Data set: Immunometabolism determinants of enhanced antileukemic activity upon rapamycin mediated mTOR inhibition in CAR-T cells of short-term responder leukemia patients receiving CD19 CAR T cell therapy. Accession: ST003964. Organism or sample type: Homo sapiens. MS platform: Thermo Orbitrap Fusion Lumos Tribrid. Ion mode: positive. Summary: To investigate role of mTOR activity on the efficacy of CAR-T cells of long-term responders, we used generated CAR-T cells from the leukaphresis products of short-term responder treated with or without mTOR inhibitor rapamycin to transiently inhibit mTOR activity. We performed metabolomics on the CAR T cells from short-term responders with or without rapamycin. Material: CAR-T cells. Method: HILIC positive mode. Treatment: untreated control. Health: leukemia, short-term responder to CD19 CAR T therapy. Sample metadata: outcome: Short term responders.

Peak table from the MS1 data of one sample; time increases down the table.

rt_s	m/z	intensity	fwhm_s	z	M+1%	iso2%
616	125.1073	7.2e5	8	-	-	-
616	130.0975	1.4e5	14	-	-	-
616	408.1798	1.2e5	17	1	28	-
616	111.0917	1.1e5	27	-	-	-
616	200.0046	1.2e5	23	-	-	-
617	97.0760	2.2e5	10	-	-	-
617	175.0012	1.8e5	24	-	-	-
617	89.0709	1.2e5	16	-	-	-
617	276.0707	1.2e5	13	-	-	-
618	102.1277	8.9e5	2	-	-	-
618	252.0198	5.8e5	16	-	-	-
618	332.0588	2.6e5	12	-	-	-
618	721.5061	1.4e5	23	-	-	-
618	165.0509	4.4e5	25	-	-	-
618	121.9661	2.7e5	13	-	-	-
618	182.0318	1.5e5	21	-	-	-
618	123.0804	1.1e5	26	-	-	-
619	128.0818	1.9e5	17	-	-	-
619	158.0124	4.2e5	25	-	-	-
619	471.0956	1.1e5	7	-	-	-
620	293.1280	2.8e5	7	-	-	-
620	375.0984	2.2e5	13	-	-	-
620	210.9931	2.0e5	19	-	-	-
620	194.1176	2.0e5	15	-	-	-
620	446.1356	1.7e5	12	1	28	-
620	663.4534	1.5e5	25	-	-	-
620	359.1245	1.4e5	8	-	-	-
621	200.0230	7.3e5	23	1	7	-
621	200.9966	7.2e5	25	-	-	-
621	279.0387	5.0e5	7	1	12	-
621	213.0903	1.7e5	8	-	-	-
621	229.0038	1.3e5	16	-	-	-
621	85.0283	1.3e5	4	-	-	-
621	97.9913	1.3e5	17	-	-	-
621	141.9834	1.2e5	13	-	-	-
621	154.0050	1.1e5	24	-	-	-
621	203.0526	9.1e5	3	-	-	-
621	125.1073	7.9e5	4	-	-	-
621	122.0811	7.8e5	8	-	-	-
621	314.0573	5.3e5	3	1	13	-
621	219.0266	4.7e5	4	1	6	-
621	157.9746	2.8e5	24	-	-	-
621	187.1441	2.8e5	13	-	-	-
621	103.9553	2.4e5	6	-	-	-
621	96.9218	1.9e5	21	-	-	-
621	239.1490	1.5e5	25	-	-	-
621	383.1158	1.4e5	2	-	-	-
621	205.9825	1.4e5	4	-	-	-
622	114.0662	2.1e5	4	-	-	-
622	104.0706	1.8e5	4	-	-	-
622	76.0757	1.3e5	2	-	-	-
622	274.0833	1.3e5	5	-	-	-
622	297.0494	1.1e6	4	1	6	-
622	225.2075	5.7e5	10	1	14	-
622	190.0086	3.1e5	3	-	-	-
622	144.9275	2.4e5	2	-	-	-
622	162.9070	1.9e5	2	-	-	-
622	100.1121	1.6e5	26	-	-	-
622	355.0078	1.2e5	2	-	-	-
622	149.9563	1.1e5	2	-	-	-
623	298.0833	9.8e5	4	-	-	-
623	180.9785	6.4e5	4	-	-	-
623	129.1022	1.9e5	4	-	-	-
623	107.9668	1.8e5	2	-	-	-
623	99.0553	1.6e5	4	-	-	-
623	222.0051	1.6e5	2	-	-	-
623	82.9449	1.3e5	2	-	-	-
623	261.1311	1.1e5	2	-	-	-
624	262.9817	1.2e6	3	-	-	-
624	426.9875	7.2e5	3	-	-	-
624	133.9825	5.9e5	4	-	-	-
624	217.1048	5.2e5	4	-	-	-
624	280.9544	5.1e5	2	-	-	-
624	320.0651	3.9e5	2	-	-	-
624	226.9881	1.2e6	4	-	-	-
624	456.9660	9.8e5	3	-	-	-
624	297.9888	8.2e5	2	-	-	-
624	162.0502	6.2e5	2	-	-	-
624	169.0941	5.6e5	2	-	-	-
624	530.9814	5.3e5	2	-	-	-
625	448.9784	9.5e5	2	-	-	-
625	538.9690	9.2e5	4	-	-	-
625	326.0564	7.4e5	4	-	-	-
625	567.9895	6.9e5	2	-	-	-
625	826.1239	1.1e6	3	-	-	-
625	526.9881	7.2e5	3	-	-	-
625	572.9663	4.0e5	2	-	-	-
626	490.9630	1.0e6	3	-	-	-
626	246.9509	9.8e5	7	-	-	-
627	408.9600	1.1e6	5	-	-	-
627	104.9867	9.3e5	5	-	-	-
628	146.0190	9.1e5	5	-	-	-
628	108.2504	1.1e6	10	-	-	-
628	884.5232	1.0e6	7	-	-	-
628	108.2525	9.9e5	10	-	-	-
628	128.7537	9.4e5	7	-	-	-
628	228.0219	7.4e5	6	-	-	-
629	75.4458	1.1e6	9	-	-	-
629	326.9568	1.1e6	7	-	-	-
629	160.0346	7.9e5	4	-	-	-
630	128.7514	1.1e6	8	-	-	-
630	75.4470	1.0e6	7	-	-	-
630	600.0185	9.0e5	8	-	-	-
630	90.9766	5.8e5	9	-	-	-
630	87.7513	1.0e6	10	-	-	-
630	273.8026	8.9e5	10	-	-	-
630	264.3193	8.5e5	10	-	-	-
630	84.5573	7.3e5	9	-	-	-
631	87.7497	1.1e6	10	-	-	-
631	354.0092	9.7e5	9	-	-	-
631	187.0146	1.0e6	8	-	-	-
633	116.0706	4.2e5	5	-	-	-
634	567.9897	5.7e5	6	-	-	-
635	316.9824	1.3e6	2	-	-	-
635	826.0095	9.6e5	2	-	-	-
635	102.1277	6.9e5	20	-	-	-
635	149.9997	3.8e5	2	-	-	-
635	398.9855	1.2e6	3	-	-	-
635	128.0178	8.3e5	3	-	-	-
635	268.0966	7.4e5	3	-	-	-
635	625.9850	5.3e5	3	-	-	-
636	721.0017	1.0e6	7	-	-	-
636	128.9535	1.0e6	8	-	-	-
636	366.9752	9.3e5	6	-	-	-
636	530.9814	5.5e5	6	-	-	-
636	392.9897	2.6e5	4	-	-	-
636	90.9766	1.9e5	4	-	-	-
637	83.0604	1.3e6	9	-	-	-
637	461.9948	4.8e5	6	-	-	-
637	186.9766	2.0e5	5	-	-	-
637	133.9824	1.1e6	8	-	-	-
637	374.9627	9.0e5	7	-	-	-
637	408.9601	6.2e5	8	-	-	-
637	620.9725	3.7e5	4	-	-	-
637	326.9572	3.4e5	5	-	-	-
637	140.1046	2.9e5	18	-	-	-
638	292.9600	1.3e6	7	-	-	-
638	456.9655	7.0e5	6	-	-	-
638	538.9686	5.8e5	6	-	-	-
638	526.9881	5.8e5	6	-	-	-
638	379.9917	4.0e5	6	-	-	-
638	508.9903	3.4e5	4	-	-	-
638	722.0055	1.8e5	3	-	-	-
638	135.0029	1.3e5	12	-	-	-
639	226.9881	7.1e5	9	-	-	-
639	202.9693	7.1e5	7	-	-	-
639	448.9784	6.7e5	7	-	-	-
639	104.9881	6.4e5	6	-	-	-
639	362.9571	3.1e5	4	-	-	-
639	271.9731	2.8e5	6	-	-	-
639	192.0243	2.7e5	2	-	-	-
639	310.2352	2.3e5	3	-	-	-
639	286.9706	1.9e5	4	-	-	-
640	162.0138	3.4e5	5	-	-	-
640	280.9545	2.9e5	4	-	-	-
640	326.0198	2.8e5	3	-	-	-
640	359.1246	2.2e5	3	-	-	-
640	250.1775	2.0e5	5	-	-	-
640	285.9760	1.9e5	5	-	-	-
640	247.0039	1.8e5	3	-	-	-
640	519.0260	1.2e6	5	1	22	-
640	601.0291	5.7e5	3	-	-	-
640	584.0290	3.8e5	2	-	-	-
640	336.0018	2.8e5	3	-	-	-
640	683.0310	2.8e5	2	-	-	-
640	228.9974	2.4e5	2	-	-	-
640	600.0229	2.3e5	2	-	-	-
640	140.0682	1.3e5	12	-	-	-
641	422.0325	6.0e5	5	-	-	-
641	504.0353	4.1e5	5	-	-	-
641	299.9982	2.7e5	4	-	-	-
641	286.9820	2.4e5	6	-	-	-
641	204.9788	2.1e5	5	-	-	-
641	277.9991	2.0e5	7	-	-	-
641	278.0161	2.0e5	5	-	-	-
641	273.9826	1.7e5	6	-	-	-
641	685.0401	1.3e5	4	-	-	-
641	165.0103	1.3e5	4	-	-	-
642	477.0719	1.0e6	3	1	13	-
642	687.0506	7.0e5	3	-	-	-
642	332.0323	5.7e5	4	-	-	-
642	665.0690	5.1e5	3	1	32	-
642	310.0506	3.5e5	3	-	-	-
642	466.0134	1.2e5	3	-	-	-
642	118.1226	1.3e6	6	-	-	-
642	74.0964	7.9e5	9	-	-	-
642	166.0167	6.3e5	5	-	-	-
642	162.9978	4.1e5	4	-	-	-
642	118.0863	2.6e5	17	-	-	-
642	307.0316	2.2e5	3	-	-	-
642	484.0629	2.1e5	3	-	-	-
642	153.0635	1.6e5	16	-	-	-
642	349.0126	1.5e5	3	-	-	-
642	621.1050	1.4e5	3	-	-	-
642	314.0205	1.3e5	4	-	-	-
642	362.0110	1.2e5	5	-	-	-
643	325.0385	6.5e5	3	1	12	-
643	506.0446	5.6e5	4	-	-	-
643	329.0136	2.9e5	3	-	-	-
643	182.9970	2.3e5	6	-	-	-
643	498.0477	1.6e5	4	-	-	-
643	672.0606	1.5e5	3	-	-	-
643	480.0345	1.1e5	2	-	-	-
643	331.0261	1.1e5	2	-	-	-
643	195.9957	3.2e5	5	-	-	-
643	491.0538	2.1e5	3	-	-	-
644	420.0231	1.2e6	6	1	13	-
644	502.0256	5.9e5	7	-	-	-
644	225.2076	4.9e5	18	-	-	-
644	412.9795	1.7e5	5	-	-	-
644	407.0411	1.2e5	4	-	-	-
644	248.9609	1.1e5	5	-	-	-
644	681.0217	2.2e5	4	-	-	-
644	311.0005	1.7e5	5	-	-	-
644	328.9664	1.4e5	7	-	-	-
644	370.9944	1.4e5	4	-	-	-
644	663.4533	1.4e5	13	-	-	-
644	120.9821	1.1e5	13	-	-	-
645	173.0785	4.2e5	20	-	-	-
645	104.9883	3.5e5	9	-	-	-
645	269.0206	2.8e5	4	-	-	-
645	171.1492	2.4e5	20	-	-	-
645	246.9634	1.9e5	8	-	-	-
645	268.9715	1.5e5	4	-	-	-
645	416.1097	1.2e5	5	-	-	-
646	105.9956	1.2e6	9	-	-	-
646	74.0964	9.5e5	3	-	-	-
646	263.0674	6.7e5	5	-	-	-
646	167.0896	1.3e5	13	-	-	-
646	285.0493	6.6e5	4	-	-	-
646	366.9753	5.9e5	6	-	-	-
646	508.9906	2.5e5	6	-	-	-
646	350.9762	1.6e5	5	-	-	-
646	200.0231	1.4e5	11	-	-	-
646	269.0255	1.3e5	6	-	-	-
646	170.1288	1.2e5	13	-	-	-
646	685.4348	1.1e5	10	-	-	-
647	179.0353	1.1e6	9	-	-	-
647	128.9535	7.6e5	6	-	-	-
647	226.9881	5.7e5	6	-	-	-
647	679.0132	5.7e5	5	1	17	-
647	269.0122	3.5e5	4	-	-	-
647	638.9986	3.3e5	5	-	-	-
647	408.9601	2.5e5	6	-	-	-
647	336.9860	2.4e5	6	-	-	-
647	326.9571	2.4e5	5	-	-	-
647	367.0522	2.3e5	4	-	-	-
647	538.9689	2.1e5	5	-	-	-
647	761.0160	1.8e5	6	-	-	-
647	449.0551	1.4e5	3	-	-	-
647	371.1011	1.4e5	8	-	-	-
647	530.9809	1.3e5	4	-	-	-
647	329.1571	1.1e5	10	-	-	-
647	244.9541	8.0e5	5	-	-	-
647	556.9954	5.9e5	5	-	-	-
647	374.9627	5.3e5	5	-	-	-
647	426.9876	5.0e5	6	-	-	-
647	186.9876	3.5e5	5	-	-	-
647	180.9785	3.5e5	14	-	-	-
647	456.9657	3.0e5	5	-	-	-
647	418.9889	2.3e5	6	-	-	-
647	271.9729	2.2e5	5	-	-	-
647	490.9628	2.1e5	4	-	-	-
647	216.0996	2.0e5	6	-	-	-
647	282.9778	1.6e5	5	-	-	-
647	162.0088	1.5e5	8	-	-	-
647	500.9921	1.5e5	5	-	-	-
647	620.9709	1.1e5	3	-	-	-
648	344.9846	9.7e5	7	-	-	-
648	262.9817	9.6e5	7	-	-	-
648	292.9599	7.7e5	6	-	-	-
648	271.0016	4.6e5	3	-	-	-
648	448.9785	2.9e5	5	-	-	-
648	246.9511	2.4e5	6	-	-	-
648	164.9301	1.4e5	6	-	-	-
648	721.0011	1.4e5	4	2	85	-
648	178.1227	1.3e5	13	-	-	-
648	158.0125	1.1e5	12	-	-	-
648	217.1047	8.8e5	22	-	-	-
648	181.0335	5.2e5	8	-	-	-
648	333.9727	1.5e5	11	-	-	-
648	142.9481	1.1e5	10	-	-	-
649	74.0964	9.3e5	3	-	-	-
649	547.0432	4.7e5	3	-	-	-
650	465.0400	1.0e6	3	-	-	-
650	81.0447	5.2e5	5	-	-	-
650	497.0761	3.5e5	3	-	-	-
650	86.0964	2.6e5	17	-	-	-
650	276.9898	2.5e5	4	-	-	-
650	300.0311	2.3e5	5	-	-	-
650	579.0789	1.9e5	2	1	53	-
650	549.0521	1.2e5	3	-	-	-
650	259.0239	1.2e5	4	-	-	-
650	467.0490	3.1e5	3	-	-	-
651	333.0386	9.6e5	3	1	11	-
651	355.0204	7.1e5	4	-	-	-
651	218.0279	5.7e5	5	-	-	-
651	279.0524	5.1e5	6	-	-	-
651	551.0621	4.8e5	3	1	11	-
651	529.0799	4.5e5	4	-	-	-
651	414.0698	2.7e5	4	-	-	-
651	92.0369	2.2e5	19	-	-	-
651	777.1292	2.1e5	3	-	-	-
651	246.0519	1.8e5	5	-	-	-
651	317.0081	1.8e5	6	-	-	-
651	725.1211	1.7e5	3	-	-	-
651	747.1035	1.5e5	3	-	-	-
651	282.0269	1.5e5	5	-	-	-
651	166.0166	1.5e5	3	-	-	-
651	221.0355	1.2e5	4	-	-	-
651	521.0357	1.2e5	3	-	-	-
651	559.1062	1.0e6	3	-	-	-
651	581.0882	7.6e5	4	-	-	-
651	589.1328	7.5e5	5	-	-	-
651	545.1689	7.1e5	3	-	-	-
651	370.1057	6.5e5	4	-	-	-
651	567.1505	6.4e5	4	-	-	-
651	348.1239	5.6e5	3	-	-	-
651	311.0567	5.5e5	3	-	-	-
651	537.1245	5.3e5	3	-	-	-
651	125.1073	4.8e5	16	-	-	-
651	312.0602	4.7e5	5	-	-	-
651	213.0232	4.2e5	4	-	-	-
651	515.1424	2.9e5	3	-	-	-
651	199.0534	2.8e5	5	-	-	-
651	319.1010	2.8e5	3	-	-	-
651	523.1870	2.6e5	3	-	-	-
651	507.0979	2.5e5	3	1	52	-
651	362.0608	2.4e5	3	-	-	-
651	340.0786	1.9e5	3	-	-	-
651	265.1774	1.9e5	16	-	-	-
651	373.1133	1.4e5	3	-	-	-
651	365.0914	1.3e5	3	-	-	-
651	456.0876	1.2e5	3	-	-	-
651	387.0839	1.2e5	3	-	-	-
651	273.0355	1.1e5	4	-	-	-
651	711.1844	1.1e5	2	-	-	-
652	74.0964	9.5e5	9	-	-	-
652	106.0862	5.8e5	17	-	-	-
652	611.1144	4.0e5	5	-	-	-
652	392.0878	3.9e5	4	-	-	-
652	175.0674	2.5e5	3	-	-	-
652	235.0052	2.3e5	5	-	-	-
652	429.0677	2.0e5	4	-	-	-
652	755.1473	1.9e5	3	-	-	-
652	486.1196	1.8e5	3	-	-	-
652	588.1293	1.4e5	3	-	-	-
652	785.1733	1.2e5	3	-	-	-
652	290.0784	1.1e6	5	1	10	-
652	224.0702	3.9e5	12	-	-	-
652	359.1245	1.6e5	5	-	-	-
652	337.0579	1.5e5	3	-	-	-
652	721.5056	1.2e5	3	-	-	-
653	162.9978	3.2e5	4	-	-	-
653	359.0398	2.6e5	3	-	-	-
653	269.0997	1.8e5	6	-	-	-
653	184.9798	1.6e5	3	-	-	-
654	83.0604	1.4e6	12	-	-	-
654	479.1115	1.3e6	2	-	-	-
654	257.0548	3.8e5	10	-	-	-
654	122.0964	2.1e5	14	-	-	-
654	165.0510	1.5e5	13	-	-	-
654	266.0808	1.1e5	5	-	-	-
654	447.0758	1.1e6	2	-	-	-
655	781.2491	8.5e5	3	-	-	-
655	319.1410	3.8e5	2	-	-	-
655	261.1309	2.7e5	20	-	-	-
655	299.0439	3.9e5	3	-	-	-
656	302.1146	9.1e5	6	-	-	-
656	629.2263	5.6e5	6	-	-	-
656	199.0012	3.5e5	20	-	-	-
657	259.0725	1.2e6	6	-	-	-
657	241.0959	8.4e5	5	-	-	-
657	102.1277	7.2e5	15	-	-	-
657	235.1832	5.9e5	4	-	-	-
657	157.1335	5.5e5	4	-	-	-
657	243.1288	5.0e5	5	-	-	-
657	148.0426	4.1e5	3	-	-	-
657	87.0916	2.5e5	7	-	-	-
657	221.0956	1.1e6	4	-	-	-
657	152.0372	8.5e5	4	-	-	-
657	497.1709	5.3e5	4	-	-	-
657	95.0604	5.0e5	6	-	-	-
657	241.0869	4.9e5	3	-	-	-
657	269.0807	4.2e5	6	-	-	-
657	748.2754	3.9e5	5	-	-	-
657	239.6143	3.6e5	6	-	-	-
657	127.0866	3.5e5	6	-	-	-
657	104.0706	3.3e5	4	-	-	-
658	369.2164	7.8e5	3	-	-	-
658	515.1598	7.3e5	4	-	-	-
658	195.0796	6.6e5	4	-	-	-
658	178.2865	5.7e5	5	-	-	-
658	475.1894	5.3e5	3	-	-	-
658	81.9204	4.5e5	4	-	-	-
658	279.0984	4.1e5	5	-	-	-
658	97.0760	3.8e5	6	-	-	-
658	737.7866	9.0e5	4	1	45	-
658	451.1892	8.9e5	5	-	-	-
658	129.1022	8.1e5	7	-	-	-
